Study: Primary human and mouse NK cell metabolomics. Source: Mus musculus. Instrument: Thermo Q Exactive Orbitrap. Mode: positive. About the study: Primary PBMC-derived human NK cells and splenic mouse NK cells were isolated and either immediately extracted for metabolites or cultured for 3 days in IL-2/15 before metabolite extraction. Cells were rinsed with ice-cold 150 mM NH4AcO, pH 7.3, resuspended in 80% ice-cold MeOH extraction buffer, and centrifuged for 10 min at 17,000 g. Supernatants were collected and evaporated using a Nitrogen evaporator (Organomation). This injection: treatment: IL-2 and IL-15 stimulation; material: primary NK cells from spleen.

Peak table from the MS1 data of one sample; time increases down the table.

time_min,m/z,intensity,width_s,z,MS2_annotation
4.87,117.139,5.6e4,16,-,
4.87,95.061,4.4e4,32,1,C5H7N2+
4.91,171.113,2.3e5,9,-,C8H15N2O2+
4.91,138.091,6.8e4,60,-,C8H12NO+
4.91,152.071,4.1e4,134,-,C8H10NO2+
4.91,117.066,3.5e4,238,-,
4.95,139.123,4.9e4,376,-,C8H15N2+
4.95,106.087,4.0e4,14,-,
5.02,86.097,2.3e4,43,-,
5.06,132.102,2.3e5,39,1,C6H14NO2+
5.10,204.123,3.0e5,32,1,C9H18NO4+
5.17,118.086,3.1e5,7,-,
5.21,106.087,6.9e4,20,-,C4H12NO2+
5.21,82.053,2.8e4,14,-,
5.21,133.134,2.5e4,21,-,
5.25,104.071,4.4e4,142,-,
5.25,95.061,4.4e4,25,-,
5.33,112.087,1.0e5,124,-,C5H10N3+
5.36,118.086,5.6e5,23,1,
5.36,115.123,3.1e4,113,-,C6H15N2+
5.40,83.061,1.7e5,32,-,
5.40,88.076,6.1e4,23,-,
5.44,185.165,2.4e5,23,1,C10H21N2O+
5.44,99.056,2.6e4,117,-,
5.44,134.118,2.5e4,25,-,
5.48,130.159,5.7e4,19,1,
5.48,114.092,5.1e4,30,-,
5.48,104.071,4.8e4,39,-,
5.48,81.045,4.4e4,37,-,
5.52,102.128,1.4e5,12,-,C6H16N+
5.63,171.113,2.4e5,43,-,C8H15N2O2+
5.67,150.058,6.0e4,23,-,Methionine; C5H11NO2S [M+H]+
5.75,171.113,2.4e5,12,-,C8H15N2O2+
5.75,95.061,4.4e4,44,1,C5H7N2+
5.83,130.050,4.6e4,23,-,
5.86,102.128,1.8e5,33,-,C6H16N+
5.86,229.154,3.8e4,16,1,
5.86,84.081,3.5e4,25,-,
5.90,164.092,1.6e5,12,1,Bicine; C6H13NO4 [M+H]+
5.90,171.076,2.0e4,9,-,
5.94,88.076,6.8e4,53,-,
5.94,114.092,4.8e4,14,-,
5.94,189.087,3.5e4,7,-,
5.94,166.107,3.3e4,19,-,
5.98,171.113,2.3e5,25,-,C8H15N2O2+
5.98,212.106,3.5e4,264,-,
5.98,257.186,3.2e4,14,1,
6.02,83.061,1.7e5,74,-,
6.02,81.045,4.1e4,53,-,
6.06,102.128,1.4e5,9,-,
6.10,118.123,4.6e4,39,1,
6.14,139.050,9.1e4,9,1,
6.17,113.108,4.9e4,104,-,
6.25,138.091,6.7e4,937,-,C8H12NO+
6.32,122.097,3.2e5,284,1,C8H12N+
6.32,79.022,1.8e5,94,-,
6.32,84.081,3.5e4,11,-,
6.32,213.094,2.2e4,46,-,
6.36,95.061,4.2e4,32,-,C5H7N2+
6.44,327.158,6.7e4,25,1,
6.48,116.071,1.8e6,21,1,
6.48,212.103,3.1e4,159,-,
6.48,70.066,2.1e4,21,-,
6.56,88.076,5.9e4,9,-,
6.60,212.212,2.0e4,250,-,
6.64,82.053,2.4e4,194,-,
6.67,122.081,3.0e4,23,-,
6.67,84.081,3.0e4,28,-,
6.71,88.076,6.1e4,9,-,
6.75,182.081,6.8e4,16,1,C9H12NO3+
6.75,90.092,5.0e4,106,-,
6.75,114.092,4.9e4,71,-,
6.75,146.081,2.4e4,37,-,
6.79,162.112,2.8e5,23,1,C7H16NO3+
6.79,83.061,1.5e5,18,-,
6.83,171.113,1.8e5,62,-,
6.83,146.118,8.5e4,23,1,
6.86,113.108,4.5e4,34,1,
6.86,99.056,2.3e4,46,-,
6.94,95.061,3.7e4,30,-,C5H7N2+
6.94,84.081,3.2e4,18,1,
6.98,88.113,2.6e5,310,-,
7.09,147.022,2.6e4,23,-,
7.13,74.097,2.6e5,11,-,
7.13,88.076,6.3e4,30,-,
7.32,88.076,6.2e4,21,-,
7.32,114.092,4.5e4,37,-,
7.40,74.097,3.5e5,37,-,
7.40,115.123,2.8e4,199,-,C6H15N2+
7.40,247.057,2.4e4,14,-,
7.51,106.087,2.6e4,21,-,C4H11NO2 [M+H]+
7.56,83.061,1.6e5,41,-,
7.67,132.066,8.6e4,7,-,
7.67,120.066,7.3e4,16,-,
7.70,88.076,6.2e4,9,-,
7.74,258.110,3.5e6,18,1,C8H21NO6P+
7.74,83.061,1.7e5,36,-,
7.74,280.092,6.3e4,20,1,C8H20NNaO6P+
7.74,184.073,4.0e4,18,-,
7.74,95.061,3.8e4,166,-,C5H7N2+
7.74,84.081,3.3e4,51,-,
7.74,362.083,3.1e4,18,1,
7.74,284.106,2.4e4,20,-,
7.74,135.076,2.1e4,225,-,
7.78,156.077,1.0e5,18,1,
7.78,336.087,4.8e4,16,-,
7.78,258.124,2.8e4,18,-,
7.82,88.076,5.7e4,25,-,
7.82,123.041,3.8e4,119,-,
7.85,74.097,2.8e5,14,-,
7.85,90.056,1.1e5,7,1,
7.89,132.077,1.1e6,14,1,
7.89,132.066,6.5e5,14,1,
7.93,90.055,1.5e5,12,1,
7.93,102.128,1.4e5,55,1,C6H16N+
7.97,129.066,3.8e4,21,-,C5H9N2O2+
7.97,113.108,3.7e4,222,-,
8.05,88.113,1.0e5,18,-,
8.13,169.058,3.4e4,16,-,
8.16,143.049,9.3e4,7,-,
8.16,88.076,5.7e4,46,-,
8.16,84.081,3.0e4,34,-,
8.20,147.076,2.5e6,18,1,Glutamine; C5H10N2O3 [M+H]+
8.20,130.050,9.8e5,18,1,
8.20,79.022,1.7e5,32,-,
8.20,148.080,1.5e5,16,1,
8.20,112.087,7.7e4,157,-,C5H10N3+
8.20,110.027,3.8e4,16,-,
8.20,117.066,3.0e4,230,-,
8.20,135.076,2.2e4,9,-,
8.24,74.097,3.6e5,36,-,
8.24,84.045,4.8e4,14,-,
8.24,135.102,3.2e4,174,-,
8.28,83.061,1.5e5,37,-,
8.28,167.049,6.5e4,18,-,C4H11N2O3S+
8.28,171.076,4.6e4,18,-,
8.32,126.022,1.3e6,18,1,
8.32,143.049,2.2e5,16,1,
8.32,251.036,5.7e4,13,-,C4H15N2O6S2+
8.32,148.004,4.8e4,23,-,
8.32,187.038,2.4e4,16,-,
8.35,133.061,1.8e5,20,1,
8.35,108.012,2.1e4,18,-,
8.39,90.092,4.0e4,373,-,
8.42,348.070,3.2e4,18,-,
8.46,90.055,1.2e5,16,1,
8.46,104.071,6.9e4,23,1,
8.50,114.092,5.1e4,71,-,
8.58,123.041,4.2e4,46,-,
8.65,135.076,2.5e4,413,-,
8.69,79.022,1.9e5,43,-,
8.69,216.063,1.1e5,19,1,
8.69,106.050,5.8e4,19,-,
8.69,76.040,2.7e4,12,-,
8.74,74.097,4.0e5,37,-,
8.74,308.091,2.0e5,19,1,
8.77,130.050,6.7e4,10,-,
8.81,84.081,2.7e4,85,-,
8.85,171.113,1.2e5,11,-,
8.85,149.023,3.9e4,154,1,
8.85,206.055,2.5e4,18,-,
8.89,184.073,1.5e6,18,1,C5H15NO4P+
8.89,88.113,3.0e5,44,1,
8.89,88.076,5.0e4,11,-,
8.89,262.050,3.1e4,16,-,
8.93,148.060,1.2e6,16,1,
8.93,83.061,1.3e5,30,-,
8.93,84.045,2.4e4,16,-,
8.93,102.055,2.2e4,18,-,
8.96,130.050,1.3e5,13,1,
8.96,234.077,6.5e4,193,1,
8.96,149.064,6.5e4,16,1,
8.96,250.051,3.5e4,58,1,
9.07,123.040,4.8e4,25,-,
9.15,79.022,1.7e5,19,-,
9.15,124.097,2.4e4,129,-,
9.19,134.045,3.3e5,17,1,C4H7NO4 [M+H]+
9.23,102.128,7.9e4,62,-,C6H16N+
9.35,123.040,5.0e4,22,-,
9.40,74.097,5.2e5,29,-,
9.43,135.102,2.8e4,26,-,
9.51,79.022,1.8e5,19,-,
9.59,104.107,2.3e5,9,1,
9.59,75.100,2.6e4,36,-,
9.63,114.092,4.9e4,103,-,
9.70,83.061,1.0e5,60,-,
9.74,428.036,2.4e4,24,1,
9.86,74.097,4.8e5,13,-,
9.86,142.026,5.7e4,10,-,
10.07,135.102,2.8e4,20,-,
10.19,84.081,2.3e4,15,-,
10.23,74.097,5.3e5,47,-,
10.23,171.113,9.6e4,17,-,
10.23,135.102,3.1e4,29,-,
10.27,102.128,6.5e4,27,-,C6H16N+
10.27,123.041,5.3e4,25,-,
10.27,81.045,2.5e4,289,-,
10.40,75.100,3.1e4,371,-,
10.48,171.113,1.0e5,19,-,
10.48,123.040,5.1e4,7,-,
10.48,84.081,2.6e4,19,-,
10.52,100.112,3.2e4,19,-,
10.52,95.061,2.6e4,39,-,
10.59,102.128,5.3e4,19,-,C6H16N+
10.67,115.123,2.3e4,556,-,C6H15N2+
10.72,84.081,2.3e4,12,-,
10.83,157.170,7.4e4,53,1,C9H21N2+
10.87,79.022,2.0e5,61,-,
11.03,84.081,2.6e4,309,-,
11.11,88.113,8.4e4,49,-,
11.11,123.041,5.6e4,51,-,
11.16,171.113,9.6e4,67,-,
11.24,74.097,4.9e5,48,-,
11.35,164.067,4.2e4,967,-,
11.40,74.097,4.1e5,17,-,
11.40,102.128,5.8e4,12,-,C6H16N+
11.40,117.066,2.4e4,438,-,
11.56,123.040,5.2e4,31,-,
11.60,113.108,2.1e4,204,-,
11.76,102.128,5.5e4,14,-,C6H16N+
11.80,123.100,2.6e4,107,-,
11.88,171.113,9.4e4,15,-,
11.92,74.097,4.4e5,15,-,
12.04,83.061,8.0e4,44,-,
12.04,123.100,2.7e4,79,-,
12.08,123.041,5.3e4,32,-,
12.33,74.097,5.0e5,24,-,
12.57,149.023,3.2e4,135,-,
12.73,102.128,5.5e4,26,-,C6H16N+
12.73,135.102,3.4e4,155,-,
12.85,79.022,2.1e5,80,-,
12.89,149.117,2.2e4,299,-,
12.97,175.119,2.8e5,24,1,Arginine; C6H14N4O2 [M+H]+
13.01,83.061,8.3e4,63,-,
13.01,123.041,5.9e4,36,-,
13.05,102.128,5.7e4,36,-,C6H16N+
13.05,95.061,2.9e4,222,-,C5H7N2+
13.08,122.097,2.7e5,628,-,C8H12N+
13.17,74.097,4.7e5,77,-,
13.25,79.022,2.1e5,41,-,
13.29,88.113,7.4e4,38,-,
13.29,123.041,5.3e4,31,-,
13.33,114.092,5.3e4,128,-,
13.33,139.123,4.3e4,392,-,
13.65,88.113,6.6e4,15,-,
13.85,123.040,4.8e4,19,-,
13.85,149.023,3.1e4,43,-,
13.97,171.113,1.0e5,139,-,
14.13,88.113,7.0e4,12,-,
14.25,123.041,5.4e4,55,-,
14.29,79.022,2.4e5,36,-,
14.29,124.097,4.0e4,309,-,
14.48,83.061,7.5e4,67,-,
14.48,95.061,3.0e4,19,-,
14.57,88.113,7.3e4,43,-,
14.69,90.092,3.5e4,46,-,
14.73,135.102,3.7e4,101,-,
14.73,123.100,2.7e4,301,-,
15.01,74.097,4.1e5,44,-,
15.01,123.040,5.0e4,12,-,
15.09,88.113,7.2e4,17,-,
15.13,83.061,7.1e4,17,-,
15.29,102.128,5.2e4,41,-,C6H16N+
15.37,114.092,6.2e4,103,-,
15.37,123.041,5.1e4,22,-,
15.37,90.092,3.5e4,22,-,
15.49,79.022,2.3e5,20,-,
15.49,102.128,5.1e4,29,-,C6H16N+
15.53,171.113,9.9e4,94,-,
15.53,123.041,4.8e4,84,-,
15.61,88.113,7.3e4,22,-,
15.69,79.022,2.5e5,26,-,
15.74,149.023,3.3e4,130,-,
15.86,88.113,7.3e4,33,-,
16.10,152.071,3.9e4,986,-,C8H10NO2+
16.18,102.128,5.3e4,20,-,C6H16N+
16.23,74.097,4.3e5,41,-,
16.30,88.076,6.6e4,599,-,C4H10NO+
16.37,79.022,2.5e5,23,-,
16.41,112.087,8.0e4,652,-,C5H10N3+
16.41,135.102,3.5e4,108,-,
16.45,171.113,9.6e4,22,-,
16.49,128.954,1.3e5,21,-,
16.49,88.113,7.1e4,17,-,
16.49,95.061,3.1e4,229,-,C5H7N2+
16.53,102.128,5.0e4,23,-,C6H16N+
16.53,168.946,2.7e4,33,-,
16.57,105.043,4.6e4,35,-,
16.57,106.972,3.5e4,28,-,
16.57,144.927,3.5e4,38,-,
16.65,74.097,3.6e5,19,-,
16.73,171.113,9.5e4,9,-,
16.73,144.927,6.4e4,12,-,
16.81,88.113,6.8e4,19,-,
16.85,79.022,2.6e5,23,-,
16.89,74.097,3.7e5,66,-,
17.01,160.901,4.7e4,33,-,
17.01,94.930,2.5e4,19,-,
17.05,250.051,4.8e4,35,1,
17.08,176.875,2.9e4,24,-,
17.12,88.113,7.7e4,16,-,
17.12,124.097,5.0e4,154,-,
17.24,102.128,5.5e4,21,-,C6H16N+
17.56,88.113,7.4e4,24,-,
17.56,102.128,5.4e4,52,-,C6H16N+
17.60,123.041,4.9e4,59,-,
17.64,171.113,1.0e5,76,-,
17.76,124.097,5.3e4,45,-,
17.76,135.102,3.6e4,41,-,
17.80,90.092,4.1e4,188,-,
17.84,74.097,2.7e5,21,-,
18.35,119.040,4.1e4,97,-,
18.39,135.102,3.8e4,52,-,
18.54,119.040,4.4e4,16,-,
18.58,118.086,5.8e4,692,-,
18.58,102.128,5.4e4,29,-,C6H16N+
18.58,123.041,4.7e4,38,-,
18.58,95.061,3.1e4,24,-,C5H7N2+
18.66,114.092,6.7e4,217,-,C6H12NO+
18.70,88.113,7.4e4,12,-,
18.70,124.097,5.3e4,41,-,
18.78,139.018,2.6e4,672,-,
18.94,95.061,3.1e4,24,-,C5H7N2+
18.98,135.102,3.8e4,46,-,
19.02,90.092,3.6e4,60,-,
19.14,79.022,2.9e5,12,-,
19.34,88.113,7.7e4,44,-,
19.34,102.128,4.8e4,46,-,C6H16N+
19.43,119.040,5.5e4,48,-,
19.47,79.022,3.0e5,17,-,
19.51,171.113,1.1e5,79,-,
19.51,124.097,6.1e4,79,-,
19.63,119.040,6.0e4,17,-,
19.70,95.061,2.8e4,58,-,
19.78,143.040,1.1e5,157,-,
19.78,102.128,5.1e4,14,-,C6H16N+
20.03,119.040,6.5e4,19,-,
20.07,123.041,5.3e4,99,-,
20.18,88.113,8.1e4,27,-,
20.27,149.023,3.8e4,250,-,
20.31,102.128,5.0e4,88,-,C6H16N+
20.35,79.022,3.2e5,24,-,
20.35,119.040,6.7e4,33,-,
20.35,124.097,6.3e4,19,-,
20.39,114.092,6.7e4,129,-,C6H12NO+
20.47,194.085,3.1e4,324,1,
20.47,95.061,2.4e4,22,-,
20.51,79.022,3.1e5,38,-,
20.71,79.022,3.1e5,24,-,
20.79,124.097,6.3e4,27,-,
20.79,88.076,5.9e4,38,-,
20.87,143.040,1.2e5,97,-,
20.87,149.023,4.1e4,69,-,
20.91,171.113,1.1e5,81,-,
20.95,257.153,9.8e4,157,1,
20.95,90.092,3.8e4,91,-,
20.99,149.117,2.5e4,394,-,
21.03,123.041,5.5e4,40,-,
21.07,79.022,3.1e5,21,-,
21.10,124.097,6.6e4,19,-,
21.22,171.113,1.0e5,28,-,
21.22,119.040,7.5e4,38,-,
21.30,212.106,2.1e4,99,-,
21.34,124.097,7.0e4,24,-,
21.38,88.076,5.3e4,90,-,
21.38,138.091,5.1e4,47,-,
21.42,119.040,8.1e4,26,-,
21.50,135.102,2.7e4,12,-,
21.57,88.113,6.1e4,7,-,
21.57,112.087,5.0e4,9,-,
21.61,79.022,3.3e5,21,-,
21.61,212.085,2.3e4,194,-,
21.65,123.040,5.2e4,14,-,
21.65,139.018,2.5e4,216,-,
21.68,88.113,6.4e4,26,-,
21.68,197.017,2.9e4,296,-,
21.83,124.097,7.4e4,30,-,
21.83,123.040,5.2e4,14,-,
21.83,107.071,3.0e4,42,-,
21.87,135.102,4.0e4,45,-,
21.96,79.022,3.5e5,15,-,
22.09,143.040,1.2e5,41,-,
22.12,119.040,8.4e4,30,-,
22.17,79.022,3.1e5,20,-,
22.21,88.113,5.1e4,39,-,
22.41,79.022,3.1e5,8,-,
22.41,107.071,3.0e4,15,-,
22.57,124.097,7.1e4,38,-,
22.57,107.071,3.0e4,14,-,
22.80,123.041,4.2e4,12,-,
23.00,79.022,3.0e5,9,-,
23.04,123.041,4.3e4,28,-,
23.12,124.097,7.5e4,16,1,
23.12,257.153,4.1e4,12,-,
23.17,74.097,4.7e5,16,1,
23.17,227.200,1.1e5,14,1,C14H27O2+
23.17,244.227,7.4e4,16,-,
23.17,428.275,4.6e4,16,-,
23.17,269.247,4.2e4,14,-,
23.17,107.071,3.6e4,23,-,
